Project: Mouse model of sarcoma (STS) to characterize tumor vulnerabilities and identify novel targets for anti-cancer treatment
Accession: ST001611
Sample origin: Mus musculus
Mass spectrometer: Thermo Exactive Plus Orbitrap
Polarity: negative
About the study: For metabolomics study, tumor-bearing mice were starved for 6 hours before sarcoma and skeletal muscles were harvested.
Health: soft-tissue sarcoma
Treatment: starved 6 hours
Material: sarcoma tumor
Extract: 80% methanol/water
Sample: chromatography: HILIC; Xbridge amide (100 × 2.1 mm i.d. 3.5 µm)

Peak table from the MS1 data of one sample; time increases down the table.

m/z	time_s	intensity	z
842.557	238	1.2e4	-
192.990	238	1.1e4	-
90.510	238	9.7e3	-
168.030	238	9.2e3	-
267.072	238	8.2e3	-
173.009	241	1.9e5	-
113.055	241	9.8e4	-
135.082	241	1.4e4	-
817.543	241	1.4e4	-
112.047	241	1.3e4	-
293.052	241	8.2e3	-
687.540	242	3.5e4	-
379.101	242	3.0e4	-
306.058	242	2.6e4	-
217.034	242	2.1e4	-
82.030	242	1.8e4	-
182.046	242	1.0e4	-
333.094	244	1.5e5	-
243.052	244	3.8e4	-
280.042	244	2.3e4	-
115.021	244	2.1e4	-
135.066	244	1.9e4	-
243.046	244	1.3e4	-
200.056	245	1.4e5	1
112.047	245	2.8e4	-
243.075	245	2.2e4	-
94.030	245	1.4e4	-
120.017	245	1.3e4	-
279.039	248	2.5e5	-
110.025	248	1.4e5	1
76.970	248	1.0e5	-
281.036	248	7.6e4	1
244.060	248	4.4e4	-
187.109	248	3.3e4	-
202.072	248	2.7e4	-
135.066	248	2.4e4	-
334.098	248	2.3e4	-
122.025	248	2.2e4	-
826.563	248	2.1e4	1
106.041	248	2.1e4	-
96.067	248	1.8e4	-
124.040	248	1.2e4	-
341.080	248	1.0e4	-
265.044	248	8.9e3	-
77.970	248	8.5e3	-
93.400	248	7.8e3	-
303.084	249	1.6e5	1
152.035	249	6.2e4	-
140.035	249	3.5e4	-
177.040	249	2.6e4	-
787.601	249	2.5e4	1
816.539	249	2.1e4	-
358.297	249	2.0e4	-
325.066	249	1.6e4	-
417.079	249	1.5e4	-
112.057	249	1.5e4	-
289.068	249	1.3e4	-
84.735	249	1.1e4	-
487.132	249	1.1e4	-
134.895	249	8.8e3	-
172.958	250	2.4e4	-
218.067	250	1.9e4	-
110.036	250	1.8e4	-
96.977	250	1.7e4	-
154.947	250	1.2e4	-
113.049	251	5.3e4	-
185.155	251	3.7e4	1
137.047	251	1.7e4	-
852.580	251	1.7e4	-
256.094	251	1.6e4	-
133.031	251	1.4e4	-
96.179	251	1.4e4	-
248.973	251	1.1e4	-
356.122	251	1.0e4	-
326.111	253	3.6e5	1
266.090	253	1.8e5	-
131.035	253	7.0e4	-
95.980	253	2.5e4	-
267.109	253	2.3e4	-
123.056	253	1.7e4	-
120.020	253	1.1e4	-
868.565	253	1.1e4	-
157.036	254	7.4e4	-
153.030	254	3.8e4	-
207.087	254	1.6e4	-
89.034	254	1.1e4	-
121.014	254	1.0e4	-
312.095	254	9.3e3	-
720.358	254	9.0e3	-
97.030	254	8.4e3	-
127.015	254	8.3e3	-
776.549	254	7.9e3	-
142.999	255	1.5e5	-
151.034	255	3.3e4	-
112.055	255	2.7e4	-
135.044	255	1.8e4	-
302.066	255	1.7e4	-
151.040	255	1.4e4	-
151.016	255	1.0e4	-
119.017	257	2.4e5	-
